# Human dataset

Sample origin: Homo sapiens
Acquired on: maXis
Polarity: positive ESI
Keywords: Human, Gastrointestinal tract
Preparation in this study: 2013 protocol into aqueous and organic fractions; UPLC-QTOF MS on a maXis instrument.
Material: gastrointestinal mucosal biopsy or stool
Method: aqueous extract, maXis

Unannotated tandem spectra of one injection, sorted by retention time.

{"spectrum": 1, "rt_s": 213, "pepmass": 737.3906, "mz_array": [129.101, 186.126, 197.165, 226.154, 244.164, 283.139, 301.148, 357.253, 396.224, 414.231, 415.232, 506.177, 513.302, 737.387], "intensity_array": [64, 19, 22, 23, 100, 23, 34, 27, 32, 46, 20, 26, 23, 27]}

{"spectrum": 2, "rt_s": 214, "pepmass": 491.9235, "mz_array": [102.053, 129.100, 136.074, 147.111, 186.122, 217.079, 226.149, 244.161, 245.161, 272.085, 283.136, 286.099, 290.092, 414.229], "intensity_array": [26, 69, 20, 17, 28, 17, 32, 100, 22, 22, 24, 21, 22, 30]}

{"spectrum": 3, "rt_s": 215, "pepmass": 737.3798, "mz_array": [110.068, 129.100, 130.103, 145.059, 169.092, 171.073, 229.109, 242.107, 244.162, 245.166, 285.018, 301.145, 414.224, 737.384], "intensity_array": [18, 100, 41, 18, 21, 18, 25, 21, 29, 20, 20, 33, 40, 34]}

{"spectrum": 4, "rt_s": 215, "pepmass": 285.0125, "mz_array": [92.047, 108.042, 109.044, 130.012, 132.010, 156.007, 157.008], "intensity_array": [17, 100, 6, 12, 4, 65, 5]}

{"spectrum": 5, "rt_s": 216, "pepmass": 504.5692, "mz_array": [102.052, 129.098, 130.082, 136.071, 147.108, 171.071, 199.064, 217.076, 219.073, 230.143, 245.069, 261.083, 310.165, 424.205], "intensity_array": [31, 100, 18, 31, 23, 33, 18, 17, 37, 22, 28, 16, 16, 19]}

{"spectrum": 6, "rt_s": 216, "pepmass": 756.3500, "mz_array": [102.053, 114.052, 129.098, 130.081, 147.107, 227.057, 243.089, 245.070, 310.169, 358.113, 424.209, 552.295, 578.299, 756.348], "intensity_array": [38, 34, 100, 28, 33, 38, 54, 71, 28, 60, 26, 53, 32, 97]}

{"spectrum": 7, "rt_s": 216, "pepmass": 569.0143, "mz_array": [108.042, 129.097, 130.012, 156.006, 157.009, 158.002, 285.012, 286.015, 287.008], "intensity_array": [11, 3, 3, 100, 11, 5, 85, 11, 26]}

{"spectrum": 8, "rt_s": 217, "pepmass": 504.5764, "mz_array": [102.053, 104.051, 129.100, 130.084, 136.073, 147.110, 171.073, 199.067, 219.075, 230.146, 245.071, 250.113, 310.170, 424.210], "intensity_array": [28, 14, 100, 15, 35, 19, 32, 20, 29, 19, 23, 15, 16, 17]}

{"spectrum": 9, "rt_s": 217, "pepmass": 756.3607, "mz_array": [129.100, 147.108, 213.084, 226.112, 227.064, 230.145, 240.130, 245.072, 285.016, 310.168, 358.119, 370.279, 424.211, 756.358], "intensity_array": [100, 21, 15, 27, 17, 23, 15, 49, 15, 25, 50, 16, 24, 23]}

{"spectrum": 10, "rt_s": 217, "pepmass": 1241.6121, "mz_array": [129.100, 130.104, 198.118, 226.114, 227.118, 240.129, 244.124, 285.014, 344.120, 355.153, 373.164, 491.198, 619.293, 1241.609], "intensity_array": [85, 9, 9, 35, 8, 12, 32, 7, 8, 17, 15, 9, 11, 100]}

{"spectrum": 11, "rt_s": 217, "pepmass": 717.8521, "mz_array": [102.052, 129.100, 183.147, 185.087, 201.084, 213.082, 216.130, 217.077, 226.114, 230.111, 240.130, 244.125, 344.121, 585.241], "intensity_array": [9, 100, 9, 9, 10, 20, 9, 8, 27, 9, 21, 21, 9, 13]}

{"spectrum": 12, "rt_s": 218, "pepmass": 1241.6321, "mz_array": [129.102, 198.125, 226.119, 244.129, 355.159, 373.173, 415.164, 491.206, 585.251, 619.305, 831.406, 1237.119, 1237.382, 1241.628], "intensity_array": [100, 8, 53, 59, 11, 17, 7, 8, 12, 11, 8, 8, 9, 83]}

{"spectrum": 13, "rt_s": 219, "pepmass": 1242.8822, "mz_array": [129.103, 130.106, 226.119, 227.119, 240.134, 244.129, 245.129, 337.150, 373.172, 491.207, 830.894, 1241.135, 1241.378, 1242.886], "intensity_array": [100, 12, 79, 12, 12, 52, 13, 15, 21, 12, 15, 34, 87, 23]}

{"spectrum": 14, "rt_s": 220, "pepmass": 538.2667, "mz_array": [102.054, 120.080, 129.102, 136.075, 173.093, 173.122, 211.100, 219.078, 230.149, 232.118, 235.117, 245.074, 318.189, 370.283], "intensity_array": [34, 29, 100, 38, 36, 27, 21, 42, 20, 23, 29, 33, 20, 22]}

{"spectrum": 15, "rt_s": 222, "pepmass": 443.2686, "mz_array": [129.102, 140.070, 143.117, 147.112, 167.081, 171.113, 173.129, 184.109, 185.091, 212.102, 228.133, 262.139, 311.171, 432.244], "intensity_array": [100, 29, 41, 25, 17, 33, 35, 34, 23, 33, 36, 31, 16, 20]}

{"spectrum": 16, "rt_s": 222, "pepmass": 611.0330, "mz_array": [101.074, 129.102, 136.076, 155.081, 159.075, 167.091, 198.124, 199.109, 219.079, 223.152, 226.118, 258.102, 325.191, 325.231], "intensity_array": [48, 100, 73, 45, 42, 48, 49, 37, 52, 37, 87, 55, 40, 49]}

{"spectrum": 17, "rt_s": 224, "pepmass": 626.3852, "mz_array": [129.101, 169.133, 197.128, 270.181, 286.176, 287.179, 313.222, 341.216, 357.211, 438.268, 541.012, 623.031, 624.032, 626.386], "intensity_array": [13, 32, 28, 31, 64, 7, 11, 11, 9, 7, 10, 100, 40, 8]}

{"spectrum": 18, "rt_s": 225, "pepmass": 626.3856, "mz_array": [129.102, 169.133, 197.127, 268.163, 270.181, 286.174, 287.178, 313.222, 341.215, 357.214, 541.010, 623.031, 624.033, 626.386], "intensity_array": [23, 39, 47, 12, 29, 82, 20, 11, 11, 11, 10, 100, 35, 12]}

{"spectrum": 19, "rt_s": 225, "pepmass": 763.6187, "mz_array": [110.071, 129.102, 169.096, 183.151, 185.130, 205.099, 233.094, 254.147, 353.105, 412.140, 422.132, 639.376, 654.763, 682.903], "intensity_array": [100, 22, 39, 21, 23, 26, 24, 21, 41, 37, 21, 20, 22, 29]}

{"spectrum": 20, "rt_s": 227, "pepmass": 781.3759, "mz_array": [110.071, 141.105, 143.117, 169.096, 187.070, 227.065, 231.121, 244.089, 245.078, 288.118, 316.113, 387.147, 412.146, 717.909], "intensity_array": [59, 33, 36, 32, 29, 78, 42, 34, 41, 25, 100, 35, 25, 28]}

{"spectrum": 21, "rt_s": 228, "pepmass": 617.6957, "mz_array": [104.052, 120.079, 129.102, 159.077, 187.072, 207.111, 213.087, 226.118, 240.131, 244.128, 477.988, 540.005, 558.014, 569.253], "intensity_array": [13, 20, 100, 16, 24, 13, 19, 23, 14, 23, 16, 41, 14, 19]}

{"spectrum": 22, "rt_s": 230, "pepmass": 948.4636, "mz_array": [129.103, 133.061, 187.070, 189.085, 227.066, 245.075, 286.102, 288.119, 301.149, 316.113, 317.114, 387.150, 388.153, 486.219], "intensity_array": [7, 10, 10, 7, 36, 29, 8, 21, 15, 100, 17, 66, 10, 7]}

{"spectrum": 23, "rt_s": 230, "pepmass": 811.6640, "mz_array": [129.103, 141.101, 169.096, 187.072, 214.078, 217.081, 227.066, 231.124, 240.095, 240.132, 245.073, 259.095, 275.124, 774.951], "intensity_array": [81, 41, 79, 45, 44, 52, 100, 52, 41, 48, 42, 48, 42, 42]}

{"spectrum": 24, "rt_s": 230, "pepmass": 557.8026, "mz_array": [110.071, 129.064, 129.102, 136.076, 155.116, 159.088, 166.086, 169.131, 170.062, 173.126, 186.126, 226.154, 251.158, 516.257], "intensity_array": [86, 39, 100, 35, 30, 32, 43, 33, 31, 64, 47, 44, 32, 33]}

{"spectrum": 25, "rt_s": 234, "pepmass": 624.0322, "mz_array": [477.988, 540.004, 558.016, 622.029], "intensity_array": [5, 12, 4, 100]}

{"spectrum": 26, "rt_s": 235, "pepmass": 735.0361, "mz_array": [129.102, 186.123, 203.066, 243.108, 258.111, 317.109, 334.126, 335.135, 447.231, 557.763, 578.269, 579.272, 580.273, 706.331], "intensity_array": [100, 45, 36, 51, 40, 53, 37, 43, 61, 47, 82, 38, 36, 65]}

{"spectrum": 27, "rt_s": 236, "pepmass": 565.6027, "mz_array": [102.053, 129.102, 130.086, 147.113, 185.091, 213.086, 215.139, 226.117, 240.133, 262.140, 344.126, 409.207, 415.160, 537.301], "intensity_array": [10, 100, 10, 10, 15, 25, 11, 23, 27, 19, 15, 15, 9, 9]}

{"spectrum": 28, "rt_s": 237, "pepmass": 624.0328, "mz_array": [393.969, 475.993, 477.988, 540.005, 558.014, 622.029], "intensity_array": [3, 3, 5, 12, 4, 100]}

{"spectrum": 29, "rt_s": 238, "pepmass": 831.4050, "mz_array": [110.071, 129.102, 141.101, 169.097, 183.149, 227.067, 231.121, 275.126, 353.108, 412.147, 422.130, 440.133, 655.260, 685.054], "intensity_array": [100, 87, 40, 33, 37, 49, 54, 53, 35, 56, 82, 48, 41, 35]}

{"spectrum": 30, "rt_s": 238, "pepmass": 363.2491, "mz_array": [120.078, 129.101, 130.105, 143.117, 147.108, 187.108, 210.158, 228.170, 229.154, 229.191, 238.157, 256.164, 312.154, 327.236], "intensity_array": [14, 100, 17, 91, 15, 16, 27, 33, 87, 14, 19, 48, 15, 32]}
